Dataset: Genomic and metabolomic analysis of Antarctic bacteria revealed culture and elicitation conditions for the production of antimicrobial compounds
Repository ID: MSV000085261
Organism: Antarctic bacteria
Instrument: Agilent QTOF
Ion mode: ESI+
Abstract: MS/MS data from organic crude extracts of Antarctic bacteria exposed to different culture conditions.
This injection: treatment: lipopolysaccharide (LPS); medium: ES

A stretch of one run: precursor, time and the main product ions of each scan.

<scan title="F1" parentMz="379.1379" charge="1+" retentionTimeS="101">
<m_z>55.013 58.057 65.031 68.040 74.052 77.030 83.037 92.039 102.021 104.036 116.044 119.048 120.032 129.031 130.013 130.049 131.016 132.028 141.051 144.023 146.043 147.038 148.043 155.041 173.056 188.059 204.058 220.055</m_z>
<i>0.026 0.199 0.102 0.042 0.026 0.176 0.060 0.094 0.064 0.177 0.030 0.046 0.119 0.233 0.218 0.029 0.049 0.094 0.031 0.026 0.064 1.000 0.094 0.034 0.032 0.035 0.036 0.038</i>
</scan>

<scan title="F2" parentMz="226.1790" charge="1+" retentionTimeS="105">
<m_z>53.019 54.013 55.031 62.997 64.002 65.011 66.017 67.025 70.037 73.982 77.007 78.012 79.020 82.032 90.006 91.019 93.016 94.014 96.017 106.955 108.938 115.007 125.981 128.008 129.018 130.010 164.998 197.980</m_z>
<i>0.078 0.180 1.000 0.162 0.037 0.195 0.127 0.211 0.081 0.229 0.389 0.224 0.184 0.181 0.092 0.109 0.094 0.245 0.160 0.046 0.089 0.076 0.065 0.224 0.132 0.067 0.112 0.121</i>
</scan>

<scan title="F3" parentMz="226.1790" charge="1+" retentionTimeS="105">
<m_z>51.002 53.018 54.994 55.031 56.027 65.009 67.026 69.033 73.984 74.969 77.006 78.014 81.013 83.942 91.016 93.022 102.001 108.937 115.009 130.996 140.001 151.994</m_z>
<i>0.022 0.208 0.415 0.925 0.205 0.197 0.125 0.077 1.000 0.068 0.131 0.060 0.094 0.058 0.145 0.141 0.084 0.154 0.080 0.093 0.249 0.040</i>
</scan>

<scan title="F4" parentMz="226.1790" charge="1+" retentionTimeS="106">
<m_z>51.003 52.005 53.019 54.996 56.035 58.039 62.997 65.012 68.970 73.985 78.005 79.023 80.012 81.013 89.000 91.016 100.998 102.005 108.939 109.947 116.010 117.020 127.005 165.002 171.024 188.992</m_z>
<i>0.124 0.103 0.144 0.055 0.051 0.111 0.062 0.112 0.045 1.000 0.089 0.063 0.014 0.041 0.132 0.055 0.047 0.083 0.434 0.017 0.057 0.011 0.126 0.016 0.043 0.123</i>
</scan>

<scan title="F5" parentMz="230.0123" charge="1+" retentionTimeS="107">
<m_z>51.022 53.036 55.056 63.020 65.037 74.015 75.021 77.039 79.052 80.049 83.974 89.036 91.055 96.983 102.046 103.053 107.046 108.983 109.991 110.980 111.986 115.053 118.039 127.052 128.062 141.073 142.072 172.109</m_z>
<i>0.047 0.015 0.022 0.021 0.060 1.000 0.203 0.173 0.056 0.028 0.037 0.020 0.064 0.035 0.018 0.039 0.028 0.322 0.015 0.084 0.020 0.032 0.019 0.048 0.060 0.025 0.016 0.014</i>
</scan>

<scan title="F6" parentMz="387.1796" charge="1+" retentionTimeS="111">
<m_z>51.015 52.018 55.045 64.021 65.031 71.043 77.030 78.033 78.929 79.046 91.044 103.043 104.046 105.058 106.060 178.055</m_z>
<i>0.032 0.014 0.012 0.012 0.025 0.011 0.492 0.044 0.021 0.463 0.095 0.162 0.014 1.000 0.130 0.017</i>
</scan>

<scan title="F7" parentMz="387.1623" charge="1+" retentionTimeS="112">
<m_z>51.015 53.033 67.044 71.039 76.002 77.030 79.045 80.048 91.043 92.049 93.060 103.042 105.058 106.062 115.040 116.047 117.058 119.033 119.073 125.043 128.045 131.065 133.049 135.064 144.040 147.064 160.065 199.091</m_z>
<i>0.048 0.028 0.019 0.028 0.020 0.570 0.511 0.043 0.092 0.028 0.027 0.083 1.000 0.080 0.037 0.025 0.018 0.033 0.088 0.042 0.035 0.022 0.023 0.034 0.052 0.023 0.020 0.023</i>
</scan>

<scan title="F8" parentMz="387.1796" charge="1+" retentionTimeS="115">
<m_z>51.017 57.026 65.030 77.030 79.045 80.048 91.043 92.045 93.059 103.042 104.049 105.058 106.060 171.065</m_z>
<i>0.022 0.020 0.030 0.451 0.370 0.018 0.099 0.012 0.039 0.243 0.010 1.000 0.115 0.012</i>
</scan>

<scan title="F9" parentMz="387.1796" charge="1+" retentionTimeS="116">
<m_z>51.017 53.034 61.023 65.031 66.037 69.024 71.004 77.031 78.034 79.046 80.049 91.043 92.046 93.058 103.043 104.044 105.059 106.062 117.059 291.888</m_z>
<i>0.054 0.011 0.013 0.033 0.014 0.017 0.012 0.521 0.019 0.348 0.011 0.122 0.014 0.038 0.178 0.019 1.000 0.082 0.013 0.010</i>
</scan>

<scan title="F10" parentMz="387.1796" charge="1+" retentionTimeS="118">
<m_z>51.017 77.005 77.030 78.031 79.046 80.048 91.046 93.058 103.042 105.058 106.061</m_z>
<i>0.053 0.015 0.538 0.014 0.447 0.070 0.046 0.011 0.195 1.000 0.062</i>
</scan>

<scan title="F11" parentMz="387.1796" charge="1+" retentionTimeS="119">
<m_z>51.017 65.030 77.030 78.032 79.045 80.046 91.042 93.047 103.042 104.047 105.058 106.058 119.040 128.049 197.059</m_z>
<i>0.020 0.026 0.342 0.032 0.498 0.013 0.060 0.010 0.235 0.031 1.000 0.053 0.016 0.013 0.011</i>
</scan>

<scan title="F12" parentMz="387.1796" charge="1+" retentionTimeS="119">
<m_z>51.018 53.032 65.031 66.038 71.038 77.030 79.046 80.048 91.043 103.043 104.045 105.058 106.062 119.033 288.196 291.353</m_z>
<i>0.013 0.045 0.041 0.015 0.010 0.382 0.365 0.039 0.055 0.167 0.019 1.000 0.079 0.013 0.017 0.012</i>
</scan>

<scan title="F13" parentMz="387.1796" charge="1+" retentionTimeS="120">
<m_z>51.032 52.035 53.048 65.048 77.052 78.058 79.068 80.072 81.073 91.070 92.073 103.072 104.076 105.088 106.091</m_z>
<i>0.022 0.016 0.025 0.024 0.517 0.021 0.452 0.038 0.010 0.086 0.037 0.210 0.034 1.000 0.066</i>
</scan>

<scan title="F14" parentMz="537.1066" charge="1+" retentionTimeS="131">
<m_z>67.054 69.034 70.066 79.051 105.069 108.983 109.985 110.980 135.075 141.072 143.084 144.960 145.963 146.956 147.961 148.082 148.115 155.082 157.098 160.113 161.058 172.955 173.957 174.951 175.110 175.955 176.947 180.082</m_z>
<i>0.019 0.019 0.023 0.019 0.100 0.110 0.018 0.033 0.023 0.041 0.017 0.739 0.029 0.405 0.036 0.022 0.027 0.027 0.018 0.022 0.045 1.000 0.064 0.568 0.020 0.065 0.019 0.020</i>
</scan>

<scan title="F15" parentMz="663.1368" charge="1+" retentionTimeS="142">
<m_z>69.033 81.028 105.069 121.066 128.058 131.084 133.061 133.099 135.081 143.085 146.071 149.095 151.074 159.079 161.062 161.094 171.076 172.956 174.949 175.075 175.111 176.951 177.088 187.074 189.090 199.112 227.108 245.115</m_z>
<i>1.000 0.249 0.297 0.269 0.229 0.299 0.353 0.228 0.303 0.810 0.233 0.304 0.537 0.355 0.277 0.353 0.239 0.593 0.322 0.233 0.408 0.268 0.580 0.230 0.416 0.308 0.233 0.246</i>
</scan>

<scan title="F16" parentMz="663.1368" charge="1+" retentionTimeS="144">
<m_z>57.071 69.033 83.048 105.065 123.039 123.077 128.060 135.077 141.068 143.084 151.073 159.079 161.060 161.098 172.955 174.950 175.073 175.109 176.949 177.089 181.059 187.075 188.080 189.052 191.065 205.087 217.119 245.117</m_z>
<i>0.390 1.000 0.307 0.240 0.234 0.240 0.251 0.861 0.274 0.378 0.477 0.314 0.272 0.395 0.431 0.316 0.475 0.377 0.294 0.377 0.255 0.441 0.417 0.242 0.396 0.380 0.237 0.515</i>
</scan>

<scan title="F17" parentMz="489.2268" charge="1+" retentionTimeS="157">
<m_z>53.032 65.030 69.026 77.029 79.045 91.043 93.059 103.042 105.058 106.060 119.035</m_z>
<i>0.013 0.015 0.012 0.136 0.137 0.042 0.015 0.062 1.000 0.061 0.030</i>
</scan>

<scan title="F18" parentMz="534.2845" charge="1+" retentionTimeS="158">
<m_z>51.017 55.011 55.048 57.028 65.031 67.046 69.024 70.030 77.031 79.045 80.046 81.023 83.039 85.018 86.021 91.043 93.058 99.030 103.040 105.058 106.059 119.041 120.039 121.050 144.077 371.432 506.938</m_z>
<i>0.025 0.022 0.098 0.019 0.011 0.013 0.056 0.026 0.075 0.065 0.016 0.012 0.109 0.079 0.012 0.033 0.064 0.017 0.029 1.000 0.102 0.018 0.031 0.052 0.010 0.010 0.011</i>
</scan>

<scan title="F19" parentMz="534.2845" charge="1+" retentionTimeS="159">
<m_z>51.015 55.012 55.047 57.025 59.039 65.029 69.025 71.039 77.028 79.044 83.039 85.018 91.043 93.059 95.038 103.040 105.057 106.059 118.055 119.036 121.052 129.052 145.049 156.073 184.087 206.895 273.089 515.968</m_z>
<i>0.014 0.022 0.072 0.044 0.016 0.013 0.134 0.015 0.111 0.096 0.070 0.091 0.109 0.088 0.010 0.062 1.000 0.077 0.020 0.065 0.015 0.015 0.011 0.014 0.016 0.014 0.012 0.014</i>
</scan>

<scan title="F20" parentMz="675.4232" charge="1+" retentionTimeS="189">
<m_z>69.036 81.069 83.086 91.053 99.044 103.057 105.066 107.085 119.087 120.085 129.047 133.097 134.059 134.100 247.136 250.247 289.128</m_z>
<i>0.596 0.261 0.314 0.362 0.235 0.244 0.371 0.486 1.000 0.112 0.117 0.345 0.095 0.253 0.200 0.207 0.095</i>
</scan>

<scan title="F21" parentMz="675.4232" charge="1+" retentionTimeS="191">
<m_z>69.033 70.035 71.092 72.086 83.051 89.075 91.052 91.083 93.070 105.077 119.046 119.077 121.064 131.077 135.082 145.100 159.083 165.073 313.284 528.344</m_z>
<i>1.000 0.493 0.131 0.471 0.606 0.668 0.557 0.284 0.545 0.489 0.175 0.445 0.664 0.275 0.144 0.492 0.323 0.730 0.054 0.055</i>
</scan>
